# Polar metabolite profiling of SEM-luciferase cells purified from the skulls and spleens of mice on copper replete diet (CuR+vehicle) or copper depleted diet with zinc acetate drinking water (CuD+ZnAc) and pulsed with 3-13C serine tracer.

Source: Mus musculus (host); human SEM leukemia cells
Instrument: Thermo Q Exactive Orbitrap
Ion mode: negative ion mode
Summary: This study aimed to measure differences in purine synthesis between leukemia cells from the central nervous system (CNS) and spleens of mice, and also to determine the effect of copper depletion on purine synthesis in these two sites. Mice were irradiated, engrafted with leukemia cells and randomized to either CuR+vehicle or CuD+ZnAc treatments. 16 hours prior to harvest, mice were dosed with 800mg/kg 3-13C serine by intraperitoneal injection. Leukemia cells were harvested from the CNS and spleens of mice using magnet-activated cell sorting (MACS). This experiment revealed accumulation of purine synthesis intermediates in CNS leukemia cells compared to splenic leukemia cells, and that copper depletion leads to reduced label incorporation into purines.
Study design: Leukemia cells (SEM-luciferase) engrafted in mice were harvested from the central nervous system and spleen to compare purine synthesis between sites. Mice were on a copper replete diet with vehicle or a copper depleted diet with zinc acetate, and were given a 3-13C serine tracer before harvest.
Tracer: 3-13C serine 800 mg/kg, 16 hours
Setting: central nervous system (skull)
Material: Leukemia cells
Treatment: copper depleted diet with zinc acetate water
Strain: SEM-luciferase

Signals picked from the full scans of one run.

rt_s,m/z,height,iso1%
814,204.031,7.9e4,-
814,226.000,6.7e4,-
815,111.009,2.2e6,-
815,331.032,3.1e5,-
815,479.069,2.7e5,-
817,240.052,1.2e6,-
817,159.528,9.7e5,16
817,275.041,9.4e5,13
817,128.528,1.8e5,-
817,424.037,1.6e5,-
817,390.983,1.5e5,-
817,342.033,1.3e5,-
817,449.059,9.1e4,-
818,110.025,1.4e6,-
818,172.062,2.6e5,-
818,284.042,1.4e5,-
818,533.079,1.4e5,-
818,440.012,1.0e5,-
818,141.031,8.7e4,-
818,356.977,8.5e4,-
818,163.040,8.2e4,-
818,268.047,7.3e4,-
819,197.010,2.5e5,-
819,245.031,2.0e5,-
819,125.900,1.9e5,-
819,209.010,1.5e5,-
819,372.972,1.2e5,-
819,358.019,1.1e5,-
819,239.020,1.0e5,-
819,217.055,9.5e4,-
819,116.007,8.6e4,-
819,150.056,8.3e4,-
820,227.020,4.2e5,-
820,241.055,1.4e5,-
820,433.064,1.3e5,-
820,206.046,1.0e5,-
820,205.036,8.9e4,-
820,199.025,8.4e4,-
820,165.067,6.6e4,-
821,186.114,9.5e4,-
821,291.073,9.1e4,-
821,246.024,8.6e4,-
821,94.984,8.1e4,-
821,183.030,7.7e4,-
821,179.047,7.3e4,-
823,175.017,2.1e5,-
823,273.062,1.1e5,-
823,196.026,1.0e5,-
824,201.114,7.6e4,-
824,219.176,6.9e4,-
825,281.151,7.7e4,-
825,213.041,6.9e4,-
826,125.900,2.5e5,-
826,209.977,9.7e4,-
826,322.005,8.2e4,-
826,120.046,7.6e4,-
827,317.016,9.5e4,-
827,160.026,8.6e4,-
827,461.059,6.4e4,-
828,96.970,1.8e6,-
828,153.113,2.9e5,-
828,287.042,1.0e5,-
828,336.021,8.2e4,-
828,124.004,7.7e4,-
828,269.031,7.5e4,-
830,96.960,1.2e6,-
830,145.099,6.2e5,-
830,271.010,1.8e5,-
830,215.093,8.8e4,-
830,199.062,8.7e4,-
830,183.007,7.6e4,-
830,334.999,7.2e4,-
830,283.192,6.6e4,-
831,203.093,6.8e4,-
832,171.988,1.0e5,-
832,174.955,9.8e4,-
832,109.030,8.4e4,-
832,182.046,8.3e4,-
832,416.948,8.0e4,-
833,94.984,8.4e4,-
833,91.040,8.3e4,-
833,185.119,7.2e4,-
834,273.026,3.3e5,-
834,175.033,2.0e5,-
834,154.004,1.4e5,-
834,114.936,7.8e4,-
835,111.009,1.9e6,-
835,259.010,3.0e5,-
835,170.995,1.6e5,-
835,393.032,7.7e4,-
835,124.004,7.2e4,-
835,157.062,6.6e4,-
835,154.981,6.4e4,-
837,145.015,1.7e6,-
837,396.997,1.1e5,-
837,126.056,9.7e4,-
837,216.910,7.8e4,-
837,243.052,7.0e4,-
838,285.026,2.3e5,-
838,531.978,1.8e5,-
